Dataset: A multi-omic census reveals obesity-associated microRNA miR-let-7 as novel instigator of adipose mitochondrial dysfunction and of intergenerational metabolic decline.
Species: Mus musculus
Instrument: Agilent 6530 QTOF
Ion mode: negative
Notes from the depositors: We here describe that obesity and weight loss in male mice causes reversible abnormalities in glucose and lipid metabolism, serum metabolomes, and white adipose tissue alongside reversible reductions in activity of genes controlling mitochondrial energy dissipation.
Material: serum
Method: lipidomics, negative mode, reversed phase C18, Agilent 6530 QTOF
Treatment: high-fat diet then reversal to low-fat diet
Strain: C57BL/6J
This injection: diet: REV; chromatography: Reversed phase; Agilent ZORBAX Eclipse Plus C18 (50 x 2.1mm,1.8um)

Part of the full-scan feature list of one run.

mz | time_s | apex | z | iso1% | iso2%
627.017 | 135 | 2.1e3 | - | - | -
709.019 | 135 | 1.3e3 | - | - | -
130.944 | 135 | 1.2e3 | - | - | -
423.152 | 135 | 1.6e3 | - | - | -
703.002 | 135 | 1.3e3 | - | - | -
389.289 | 136 | 3.0e3 | 1 | 32 | -
374.993 | 136 | 2.2e3 | - | - | -
61.989 | 136 | 3.1e3 | - | - | -
197.963 | 137 | 2.9e3 | - | - | -
442.231 | 137 | 1.3e3 | - | - | -
422.141 | 137 | 1.7e3 | - | - | -
155.004 | 137 | 1.6e3 | - | - | -
362.195 | 137 | 1.2e3 | - | - | -
620.999 | 138 | 1.6e3 | - | - | -
448.175 | 138 | 1.2e3 | - | - | -
722.505 | 138 | 1.1e3 | - | - | -
202.029 | 138 | 1.1e3 | - | - | -
435.208 | 138 | 1.3e3 | - | - | -
413.196 | 138 | 1.3e3 | - | - | -
300.013 | 139 | 1.1e3 | - | - | -
523.228 | 139 | 2.1e3 | - | - | -
134.865 | 139 | 1.7e3 | - | - | -
605.229 | 139 | 1.5e3 | - | - | -
383.223 | 140 | 1.8e3 | - | - | -
311.169 | 140 | 1.1e3 | - | - | -
305.215 | 141 | 1.7e3 | - | - | -
377.092 | 141 | 1.1e3 | - | - | -
309.178 | 141 | 3.0e3 | - | - | -
225.003 | 141 | 2.5e3 | - | - | -
300.009 | 141 | 1.1e3 | - | - | -
265.215 | 142 | 1.9e3 | - | - | -
359.000 | 142 | 1.3e3 | - | - | -
555.336 | 142 | 1.3e3 | - | - | -
221.017 | 142 | 1.7e3 | - | - | -
335.035 | 143 | 1.2e3 | - | - | -
226.979 | 143 | 1.2e3 | - | - | -
722.500 | 144 | 1.8e3 | 1 | 66 | -
223.140 | 144 | 1.3e3 | - | - | -
321.001 | 144 | 1.2e3 | - | - | -
639.401 | 144 | 2.3e3 | 1 | 45 | -
383.220 | 144 | 1.9e3 | - | - | -
375.187 | 144 | 1.7e3 | - | - | -
632.360 | 144 | 1.1e3 | - | - | -
553.422 | 145 | 1.7e3 | 1 | 46 | -
635.423 | 145 | 1.3e3 | 1 | 48 | -
311.174 | 145 | 2.7e3 | - | - | -
433.201 | 145 | 2.1e3 | - | - | -
352.209 | 145 | 1.7e3 | - | - | -
515.205 | 145 | 1.5e3 | - | - | -
1045.620 | 145 | 1.1e3 | - | - | -
775.434 | 146 | 3.2e3 | 1 | 52 | 22
349.208 | 146 | 2.2e3 | 1 | 31 | -
403.205 | 146 | 1.9e3 | - | - | -
805.628 | 146 | 1.6e3 | 1 | 57 | -
477.236 | 146 | 1.5e3 | - | - | -
887.630 | 146 | 1.5e3 | 1 | 67 | -
171.099 | 146 | 1.4e3 | - | - | -
969.635 | 146 | 1.4e3 | 1 | 73 | -
605.411 | 146 | 1.4e3 | - | - | -
435.194 | 146 | 1.1e3 | - | - | -
171.136 | 146 | 1.1e3 | - | - | -
595.340 | 146 | 1.1e3 | - | - | -
687.411 | 146 | 3.1e3 | 1 | 45 | 26
851.420 | 146 | 2.3e3 | 1 | 63 | -
468.307 | 146 | 2.2e3 | - | - | -
739.217 | 146 | 2.0e3 | 1 | 28 | -
857.435 | 146 | 1.7e3 | - | - | -
769.415 | 147 | 2.9e3 | 1 | 46 | -
321.205 | 147 | 2.9e3 | - | - | -
471.195 | 147 | 2.5e3 | 1 | 34 | -
663.232 | 147 | 2.5e3 | 1 | 36 | -
741.508 | 147 | 2.4e3 | 1 | 47 | -
629.311 | 147 | 2.2e3 | 1 | 42 | -
605.405 | 147 | 2.0e3 | 1 | 53 | -
1174.219 | 147 | 1.9e3 | 1 | 47 | -
430.157 | 147 | 1.5e3 | - | - | -
601.283 | 147 | 1.5e3 | - | - | -
219.004 | 147 | 1.3e3 | - | - | -
485.211 | 147 | 1.2e3 | - | - | -
815.205 | 147 | 1.1e3 | - | - | -
550.285 | 147 | 2.7e3 | 1 | 35 | -
391.258 | 147 | 2.1e3 | - | - | -
594.349 | 147 | 1.6e3 | - | - | -
197.049 | 147 | 1.6e3 | - | - | -
821.222 | 147 | 1.5e3 | 1 | 36 | -
393.180 | 147 | 1.3e3 | - | - | -
933.422 | 147 | 1.3e3 | - | - | -
651.199 | 147 | 1.3e3 | - | - | -
963.612 | 147 | 1.2e3 | 1 | 56 | -
658.218 | 147 | 1.2e3 | - | - | -
1015.421 | 147 | 1.2e3 | 1 | 53 | -
578.327 | 147 | 1.1e3 | - | - | -
577.315 | 148 | 2.3e3 | - | - | -
225.003 | 148 | 1.7e3 | - | - | -
403.122 | 148 | 1.4e3 | - | - | -
283.036 | 148 | 1.2e3 | - | - | -
551.282 | 148 | 1.2e3 | - | - | -
733.201 | 148 | 1.1e3 | - | - | -
422.134 | 148 | 1.7e3 | - | - | -
323.216 | 148 | 1.2e3 | - | - | -
